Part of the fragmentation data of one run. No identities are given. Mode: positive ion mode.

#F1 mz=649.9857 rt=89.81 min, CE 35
206.981 22
209.176 18
221.075 20
236.932 15
271.225 48
349.089 28
365.299 18
371.272 21
381.196 34
419.223 16
421.211 27
429.371 20
441.413 25
444.252 16
449.199 18
460.227 18
463.444 22
475.070 31
476.088 39
480.780 27
493.286 17
518.981 26
519.653 18
533.244 17
555.584 22
562.242 39
573.339 18
575.500 18
587.272 15
589.517 20
593.310 88
594.367 20
605.449 14
622.105 17
631.475 100
632.325 87

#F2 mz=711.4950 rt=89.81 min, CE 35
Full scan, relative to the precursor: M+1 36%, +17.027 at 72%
237.247 1
283.339 3
287.314 1
291.180 2
354.156 1
355.293 2
361.011 1
365.281 3
377.261 2
393.333 3
417.398 3
421.218 2
423.712 1
429.250 2
455.679 1
481.393 1
525.202 2
527.657 1
535.385 2
539.107 2
551.551 2
563.851 3
570.385 9
576.479 2
581.390 5
597.471 2
599.583 100
623.866 2
625.106 1
631.388 2
638.785 1
651.493 2
652.872 3
693.298 4
694.327 3

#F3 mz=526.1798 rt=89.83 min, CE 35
185.961 9
191.036 15
227.218 7
247.202 10
252.921 9
263.149 15
293.343 17
305.164 13
321.222 13
323.298 9
325.235 6
327.286 28
343.122 10
345.074 15
351.160 11
354.349 15
368.398 6
369.358 8
374.280 6
388.903 6
396.086 23
435.307 16
448.867 19
452.300 17
453.033 9
455.403 9
459.123 8
466.271 22
467.175 23
468.238 46
494.302 15
494.972 10
507.446 100
508.328 77
509.382 37
517.788 7

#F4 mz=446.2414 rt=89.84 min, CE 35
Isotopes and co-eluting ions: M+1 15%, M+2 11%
190.886 6
205.110 11
210.255 9
261.034 8
270.231 10
271.033 11
279.264 6
287.269 27
305.046 6
309.069 10
313.803 17
315.228 10
318.230 9
318.888 8
320.884 6
333.317 32
339.725 6
343.305 19
355.141 16
359.440 7
363.184 7
365.350 6
383.106 5
387.477 34
389.218 51
389.862 12
401.250 9
402.207 11
410.231 11
411.161 5
414.313 16
415.205 26
424.156 10
428.317 8
429.379 100
431.299 10

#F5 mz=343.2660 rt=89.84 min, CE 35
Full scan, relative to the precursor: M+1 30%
120.864 1
122.978 3
132.992 1
135.058 1
137.076 1
170.988 1
175.056 1
179.097 1
191.177 1
210.768 1
247.122 2
255.239 2
295.129 1
297.192 3
301.223 4
307.312 6
311.185 2
315.346 2
324.175 7
325.220 100
328.172 2

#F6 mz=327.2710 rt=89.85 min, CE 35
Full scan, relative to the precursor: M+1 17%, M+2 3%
127.128 2
128.990 2
131.038 2
132.997 3
137.131 1
143.084 3
145.055 4
174.934 7
176.946 3
181.169 4
182.948 3
187.042 2
190.190 2
197.046 2
199.035 4
202.867 2
211.142 3
214.907 5
228.021 2
229.282 2
234.918 3
243.027 2
245.258 3
250.958 14
252.959 27
255.030 12
268.987 4
288.163 2
293.212 6
297.332 8
300.119 3
301.071 2
309.228 5
311.209 100
312.126 3
314.109 4

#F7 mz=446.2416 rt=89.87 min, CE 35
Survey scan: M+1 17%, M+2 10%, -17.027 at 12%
137.024 6
161.091 6
161.945 7
172.885 8
179.091 9
181.144 6
194.874 7
217.160 16
227.049 6
253.256 5
261.186 9
279.197 8
288.855 12
290.236 10
295.194 9
318.957 9
331.158 6
340.135 12
342.202 6
343.018 6
355.237 24
373.393 33
385.423 6
387.309 11
389.391 16
391.439 11
397.739 10
401.173 17
402.987 15
405.264 9
406.887 14
413.096 7
415.205 7
429.292 100
431.085 37
435.288 20

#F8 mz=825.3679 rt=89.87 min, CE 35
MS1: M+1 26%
271.117 100
309.300 2
313.209 2
365.187 2
366.995 2
379.269 2
387.250 2
402.897 4
445.234 2
467.014 1
483.560 1
509.370 1
537.462 2
621.533 1
636.924 1
657.709 2
675.116 5
693.209 55
709.373 1
780.126 2
781.523 1
806.739 1

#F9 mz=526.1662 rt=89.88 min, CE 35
184.032 13
186.119 9
235.016 16
277.306 6
283.218 9
287.324 11
311.105 9
327.377 8
338.228 13
341.156 6
354.214 19
357.369 10
360.330 22
365.393 8
367.078 10
371.234 7
391.265 11
407.289 6
411.492 6
425.363 8
435.808 12
437.841 15
447.001 12
449.293 11
451.731 8
452.500 9
465.352 9
467.063 7
467.687 12
482.380 21
491.348 13
494.314 15
502.345 8
507.451 100
508.367 65
509.346 7

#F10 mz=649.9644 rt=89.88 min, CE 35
209.266 13
265.192 12
271.041 29
287.339 13
297.256 9
334.303 11
363.156 8
378.229 29
379.259 11
381.386 8
399.282 13
402.815 14
417.200 11
437.441 17
451.531 14
453.218 18
480.426 15
505.362 17
509.464 8
511.336 15
518.713 33
519.499 22
534.482 12
543.903 9
557.580 10
577.559 9
587.215 10
589.333 64
590.344 14
593.103 50
595.965 11
604.567 10
614.028 13
623.638 10
631.360 100
632.678 33

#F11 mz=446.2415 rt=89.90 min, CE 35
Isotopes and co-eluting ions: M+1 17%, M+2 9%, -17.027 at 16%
140.865 3
164.951 12
170.955 4
175.150 8
221.248 7
225.131 11
275.140 5
279.159 4
282.189 9
282.967 5
285.109 7
287.997 4
302.673 8
307.260 4
314.135 8
317.925 5
318.673 8
326.243 7
327.907 6
329.079 4
329.978 14
332.992 3
337.408 6
339.326 10
340.031 9
347.309 19
350.710 6
359.157 40
373.161 15
389.363 26
393.309 7
415.262 20
429.087 100
429.885 6
431.026 32
439.837 4

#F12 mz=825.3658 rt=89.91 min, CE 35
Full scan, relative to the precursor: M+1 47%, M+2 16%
271.109 100
313.181 3
321.346 1
337.226 1
345.229 2
369.291 1
379.198 2
385.168 1
387.392 1
465.472 1
531.281 1
595.378 2
645.406 2
675.195 4
693.204 59

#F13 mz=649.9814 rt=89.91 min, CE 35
220.077 7
268.140 7
271.081 9
287.107 11
307.272 9
313.318 11
329.257 11
371.318 22
377.137 14
391.291 14
419.499 7
427.270 7
429.304 14
447.678 10
459.332 7
468.339 13
475.125 10
479.190 20
481.326 8
505.412 14
517.592 8
519.371 67
520.411 17
539.443 8
551.548 13
557.540 11
577.628 7
589.625 24
591.375 15
592.500 9
593.203 58
606.220 7
617.385 15
626.898 10
631.314 100
632.286 18

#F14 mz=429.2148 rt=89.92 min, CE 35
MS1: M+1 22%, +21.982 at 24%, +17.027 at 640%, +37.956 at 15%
148.843 18
176.964 8
197.017 10
207.186 10
222.985 10
231.281 8
236.930 12
255.176 31
257.045 15
262.955 16
270.818 20
283.240 14
292.065 10
295.289 18
298.909 12
317.041 16
318.344 24
319.093 12
327.281 14
333.155 10
341.062 78
353.041 8
365.237 16
370.161 9
371.051 18
377.122 9
379.908 12
383.315 75
387.327 8
390.090 12
393.353 16
397.254 47
405.820 23
411.240 100
412.367 13
416.880 12

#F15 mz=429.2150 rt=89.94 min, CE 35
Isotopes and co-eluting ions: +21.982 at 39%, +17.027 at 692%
138.153 11
161.144 16
178.967 12
183.155 12
205.116 11
208.865 9
214.977 17
246.282 20
254.993 15
277.300 12
287.201 10
299.139 16
303.065 11
309.367 16
313.260 21
315.249 12
325.022 13
326.966 12
337.230 35
339.324 24
341.068 100
345.119 9
358.313 14
366.149 17
367.321 57
371.450 38
373.342 14
381.991 16
383.458 74
385.207 13
392.408 16
393.227 20
394.414 29
397.137 26
399.888 14
411.280 79

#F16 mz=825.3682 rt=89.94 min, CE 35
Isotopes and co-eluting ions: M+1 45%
271.058 100
313.122 1
367.154 1
378.968 2
403.153 3
595.115 1
663.472 2
675.439 5
693.228 48
765.957 1
781.212 1

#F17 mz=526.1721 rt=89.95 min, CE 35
184.098 14
188.937 9
194.110 14
205.037 7
228.044 9
238.863 13
272.039 11
299.108 11
338.299 7
354.236 9
363.272 8
365.079 12
382.985 7
389.330 10
395.273 14
412.819 29
413.895 8
423.392 8
429.728 9
430.406 8
435.005 20
445.193 11
447.242 14
449.092 18
465.430 20
468.221 22
479.519 12
480.531 47
482.433 12
484.174 11
488.939 7
493.433 12
497.584 10
507.404 89
508.417 100
509.304 30

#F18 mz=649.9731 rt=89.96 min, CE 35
271.194 32
275.207 19
312.080 10
329.069 13
365.259 12
371.328 13
379.122 27
399.304 13
423.307 18
433.354 13
435.243 19
443.294 15
445.467 15
447.425 19
459.901 17
461.769 15
475.554 18
531.459 23
539.772 11
560.322 11
561.648 14
565.515 19
589.114 16
589.849 11
590.454 14
591.581 22
593.443 50
596.126 19
603.487 44
605.621 14
613.077 11
614.121 12
615.650 15
619.302 14
631.319 100
632.531 27

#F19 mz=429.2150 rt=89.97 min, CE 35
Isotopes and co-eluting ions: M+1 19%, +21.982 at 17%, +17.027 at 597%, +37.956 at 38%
146.999 8
149.010 12
165.006 21
177.111 22
227.089 21
227.942 13
239.096 9
253.059 10
254.834 21
281.180 16
287.130 7
295.089 12
303.259 8
313.279 10
315.327 8
318.894 17
327.156 14
331.317 9
336.128 8
337.370 11
341.169 82
355.070 9
358.433 12
361.427 19
367.091 18
369.216 20
370.381 8
373.404 8
383.207 100
397.124 43
398.666 8
399.982 20
410.170 11
411.236 76
411.993 21
419.898 21

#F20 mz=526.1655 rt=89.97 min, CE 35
184.123 11
184.956 13
197.106 9
263.018 6
265.059 19
283.206 6
321.295 6
324.133 6
327.326 11
337.202 6
343.038 7
351.074 6
352.221 17
353.185 6
358.323 6
361.279 6
366.678 8
381.198 18
388.774 6
393.289 13
396.334 12
407.295 10
412.189 7
415.412 8
425.338 19
433.396 9
435.383 6
447.272 9
464.753 6
467.178 18
469.255 8
477.679 12
482.043 22
494.470 7
507.298 100
508.355 82

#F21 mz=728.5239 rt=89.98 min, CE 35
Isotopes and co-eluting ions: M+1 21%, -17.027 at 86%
281.141 15
312.308 14
343.090 20
355.048 13
357.374 16
390.781 13
447.361 13
451.548 12
457.546 19
496.567 11
526.387 12
548.174 12
564.462 22
566.143 18
568.453 11
574.231 15
576.142 11
582.150 16
584.846 27
599.640 100
608.414 35
610.101 11
614.040 11
625.703 16
638.681 11
641.069 13
666.056 23
668.484 33
680.449 17
684.693 14
693.032 45
698.537 24
700.483 11
710.447 98
711.379 37
713.522 18

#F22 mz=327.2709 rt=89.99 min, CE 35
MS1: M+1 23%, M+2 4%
98.862 2
110.993 2
124.847 2
131.100 3
133.064 4
136.903 3
171.946 2
175.051 5
176.965 2
181.112 3
187.057 4
197.045 3
200.898 4
215.195 3
217.225 2
225.223 2
227.245 2
227.987 2
229.178 5
249.301 4
251.058 13
252.923 21
255.203 10
265.216 2
269.307 6
279.241 2
283.150 5
287.314 4
293.231 4
297.245 15
298.156 3
306.264 3
309.178 3
311.166 100
312.170 2
319.902 2

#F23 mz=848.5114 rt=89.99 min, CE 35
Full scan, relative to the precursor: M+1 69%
249.053 1
297.106 1
311.259 4
313.154 4
315.083 2
338.903 1
357.130 1
373.302 10
389.455 2
397.167 4
400.893 2
418.915 1
450.063 1
462.880 1
491.479 2
492.344 1
537.249 2
567.254 3
592.622 1
595.159 4
596.374 3
714.836 2
727.141 9
787.241 5
790.522 2
802.401 1
831.121 100

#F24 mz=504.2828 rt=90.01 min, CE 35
150.890 7
160.872 5
162.965 4
207.163 19
233.037 8
236.074 7
247.257 20
258.010 7
260.243 6
269.993 6
290.128 7
295.112 17
301.230 13
318.309 10
321.135 4
337.030 7
341.190 6
349.904 5
350.834 11
356.356 15
378.764 12
384.844 12
397.050 100
400.436 9
403.062 5
406.203 5
411.133 11
432.121 11
441.286 5
445.327 65
455.316 5
461.920 15
468.847 94
485.003 20
486.389 57
487.423 20

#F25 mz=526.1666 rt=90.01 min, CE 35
184.947 6
237.094 5
276.154 5
307.072 4
321.317 6
323.339 6
332.902 5
336.360 3
353.184 11
364.306 5
365.173 4
374.269 8
389.201 5
393.083 5
396.408 6
407.376 6
419.312 3
423.850 6
431.378 7
433.069 5
437.286 3
449.454 3
461.562 3
462.686 10
465.381 5
466.430 11
477.046 9
478.963 3
479.752 7
483.186 5
489.996 7
494.378 4
505.279 6
507.023 4
507.713 100
509.424 3

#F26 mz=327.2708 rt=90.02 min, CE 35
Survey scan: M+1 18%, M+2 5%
122.939 3
124.959 3
130.888 3
137.074 2
142.856 2
145.078 2
155.914 2
159.091 2
174.861 2
176.989 2
181.076 3
183.024 4
197.079 5
199.222 2
229.060 6
233.082 2
247.284 1
249.182 4
251.105 13
252.768 25
255.218 10
257.124 2
265.169 2
267.157 2
269.099 7
270.299 3
279.196 2
282.108 2
282.976 5
287.965 5
293.325 4
297.166 15
298.165 3
309.102 2
311.165 100
312.035 3

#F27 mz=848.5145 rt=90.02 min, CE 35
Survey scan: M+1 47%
268.877 2
271.222 2
327.262 2
328.760 2
350.771 2
353.198 2
355.262 4
373.220 10
397.458 4
415.425 2
417.136 4
419.470 4
443.421 2
463.445 2
471.112 2
485.213 3
504.971 2
507.170 5
578.225 2
610.893 3
620.944 3
680.648 2
683.419 2
686.613 3
699.332 3
725.025 1
726.588 2
727.255 21
743.116 2
787.056 7
807.392 3
809.137 2
812.391 4
813.009 2
830.692 15
831.347 100

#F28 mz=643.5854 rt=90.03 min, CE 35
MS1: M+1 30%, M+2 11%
209.209 25
271.058 9
307.376 10
321.147 13
327.271 17
344.825 12
353.386 13
367.377 47
371.269 12
389.120 18
409.317 23
421.462 12
423.675 23
437.505 14
439.284 12
453.101 12
493.021 11
495.204 16
499.137 31
513.343 38
531.441 24
532.953 13
539.532 26
540.676 16
551.425 10
555.380 23
569.247 23
582.335 11
585.543 15
608.537 27
611.448 34
613.570 15
625.376 100
625.994 22
627.562 12
629.206 9

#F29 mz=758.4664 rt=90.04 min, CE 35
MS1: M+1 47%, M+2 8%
227.179 3
229.115 4
257.068 3
281.222 6
283.234 2
299.230 3
307.324 10
351.411 3
353.199 4
369.320 6
395.272 5
421.503 4
429.398 2
433.162 3
443.453 17
461.400 100
479.388 5
503.254 2
511.532 4
516.266 2
529.412 13
547.366 20
561.407 6
567.121 2
577.135 2
583.004 5
601.268 4
605.343 14
607.187 2
623.610 3
654.466 3
668.332 3
685.799 3
691.553 2
730.662 3
740.517 2

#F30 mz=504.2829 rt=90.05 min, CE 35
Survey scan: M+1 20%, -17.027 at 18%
195.222 3
207.154 3
211.176 3
218.936 2
226.158 2
247.188 2
251.100 4
266.922 2
279.108 2
288.342 4
293.037 2
308.753 2
346.323 2
351.206 2
361.257 3
368.657 4
384.075 2
389.658 5
395.070 6
397.080 100
403.313 3
406.666 2
416.762 5
440.296 4
444.744 6
445.496 9
446.188 5
457.499 3
463.516 3
467.943 10
468.753 21
472.220 6
476.336 4
480.148 4
486.142 32
486.837 33

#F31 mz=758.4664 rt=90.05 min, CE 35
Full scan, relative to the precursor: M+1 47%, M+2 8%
253.247 8
257.226 7
269.077 9
280.965 14
306.975 12
308.330 16
415.374 9
443.411 20
444.372 58
456.286 17
461.411 53
462.402 100
469.294 7
480.382 10
512.241 18
520.106 13
529.492 36
530.509 49
535.384 15
545.202 10
547.421 17
548.427 13
559.409 20
568.588 14
570.487 10
579.378 8
588.219 8
606.332 30
614.402 9
625.295 8
687.549 11
699.856 17
713.161 7
723.461 19
731.698 11
741.407 34

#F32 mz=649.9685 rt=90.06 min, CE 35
229.282 6
255.243 14
270.840 8
291.141 7
371.326 29
372.166 9
380.950 9
391.398 6
393.413 10
405.436 6
431.339 6
435.117 15
437.258 14
443.395 8
475.409 7
477.523 9
487.458 7
517.391 21
519.399 29
520.351 9
525.468 8
560.630 6
561.354 6
569.228 12
575.486 8
589.268 18
591.417 40
592.474 8
593.561 14
603.425 11
605.282 12
613.290 13
614.537 8
626.690 8
631.393 100
632.260 12

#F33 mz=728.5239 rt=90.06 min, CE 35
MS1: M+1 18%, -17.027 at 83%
251.042 5
253.264 7
322.956 7
329.173 8
353.242 5
367.168 8
369.044 6
379.423 7
391.173 8
454.449 6
466.478 7
471.177 6
487.497 8
495.237 8
498.430 9
513.291 5
523.160 6
526.370 8
531.632 18
538.251 7
542.244 11
555.659 8
595.562 7
596.185 7
597.275 13
599.406 100
600.267 8
630.384 10
638.451 25
668.512 17
670.410 14
692.453 6
699.988 13
710.260 38
710.960 8
711.577 39

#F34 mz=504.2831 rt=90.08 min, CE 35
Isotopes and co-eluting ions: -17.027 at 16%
165.160 6
166.030 6
197.957 4
206.977 5
218.849 4
232.800 2
250.905 5
281.289 2
285.244 3
291.065 7
296.101 2
298.337 3
314.157 6
316.027 6
320.274 7
324.200 4
338.859 3
349.212 5
350.192 4
374.455 4
395.127 4
397.177 100
398.298 3
419.141 2
421.343 4
427.040 8
430.401 10
445.389 8
451.296 7
458.410 5
459.284 7
469.254 2
485.207 7
486.440 81
487.228 19
495.725 3

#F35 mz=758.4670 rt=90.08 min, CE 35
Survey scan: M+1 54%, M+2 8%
215.064 2
229.278 2
231.276 3
232.808 2
307.259 10
333.256 2
341.037 2
369.401 2
373.378 3
397.435 2
407.408 3
419.480 5
421.481 3
443.305 8
450.468 3
461.326 100
479.004 3
511.341 19
514.280 4
517.425 3
525.186 2
529.484 23
543.561 5
547.349 11
576.539 2
582.380 2
590.338 2
605.300 14
691.379 2
692.218 3
711.538 4
713.742 2
722.390 2
723.236 2
740.470 5
741.508 3

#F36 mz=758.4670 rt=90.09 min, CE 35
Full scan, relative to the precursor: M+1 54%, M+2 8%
229.191 21
237.172 19
281.139 16
307.798 11
401.204 13
410.325 11
413.483 10
419.424 13
444.481 11
451.076 11
455.390 16
457.410 11
461.453 75
462.464 100
479.298 18
480.472 20
497.205 13
503.288 9
529.391 25
530.430 55
531.530 11
537.475 11
548.450 14
558.528 16
561.102 10
567.460 11
588.287 9
591.327 11
605.429 15
620.055 11
640.718 12
685.477 16
699.630 10
705.240 10
723.486 10
741.323 14

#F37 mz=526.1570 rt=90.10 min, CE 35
183.188 13
196.231 23
235.276 26
253.142 9
256.152 11
267.266 14
279.044 9
293.366 9
307.181 28
308.250 9
327.393 32
337.688 14
353.413 14
355.111 20
357.933 21
366.831 12
382.434 19
386.398 8
399.216 9
407.390 9
409.398 19
410.018 13
415.779 15
423.356 19
426.435 12
433.275 29
451.493 9
465.407 22
466.660 28
470.380 11
479.178 8
489.359 26
505.287 10
507.365 100
508.357 59
509.138 10

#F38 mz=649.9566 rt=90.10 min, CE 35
210.976 10
277.222 12
286.218 15
303.137 8
335.098 20
335.875 8
343.287 10
363.015 13
369.340 13
372.134 9
389.059 13
417.158 10
423.276 19
447.725 11
459.305 8
469.403 13
475.880 15
477.413 9
487.261 10
491.194 12
499.271 12
519.345 28
520.410 12
533.424 15
541.628 9
578.604 10
588.542 12
589.394 23
590.374 14
591.467 15
592.572 20
605.464 11
613.277 12
614.296 23
631.361 100
632.319 37

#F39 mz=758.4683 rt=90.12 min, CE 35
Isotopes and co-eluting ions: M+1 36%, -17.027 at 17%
245.948 8
285.287 14
308.369 17
336.129 8
352.401 12
365.448 9
392.112 12
423.278 7
425.235 11
441.358 7
461.318 24
462.440 100
480.380 11
481.275 14
490.361 10
501.388 12
502.902 22
511.322 18
512.403 28
519.388 25
520.655 8
529.304 14
530.343 47
549.296 28
552.301 10
557.277 17
574.634 10
577.716 14
602.671 8
606.504 15
656.366 12
701.573 8
703.614 11
713.792 8
721.265 11
741.206 24

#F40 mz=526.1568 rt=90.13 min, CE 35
186.192 15
251.086 15
253.293 18
279.008 14
281.248 16
283.106 11
286.776 21
293.295 42
296.190 18
323.117 15
331.289 24
337.098 13
338.787 19
354.361 38
396.272 17
407.359 63
409.064 23
411.329 19
419.500 43
438.187 16
449.184 17
450.890 23
451.760 12
459.274 19
465.512 20
466.568 31
467.312 34
471.244 20
477.170 25
482.679 14
489.557 13
499.203 23
507.306 80
508.281 100
509.256 16
510.501 16

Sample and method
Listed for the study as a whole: Petroselinum crispum, blank sample
Mass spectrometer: LTQ-FT (Thermo Fisher Scientific)
This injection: cultivar: Paramount; organism: Petroselinum crispum; tissue: shoot; treatment: greenhouse grown
Data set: LC-MS analysis of parsley
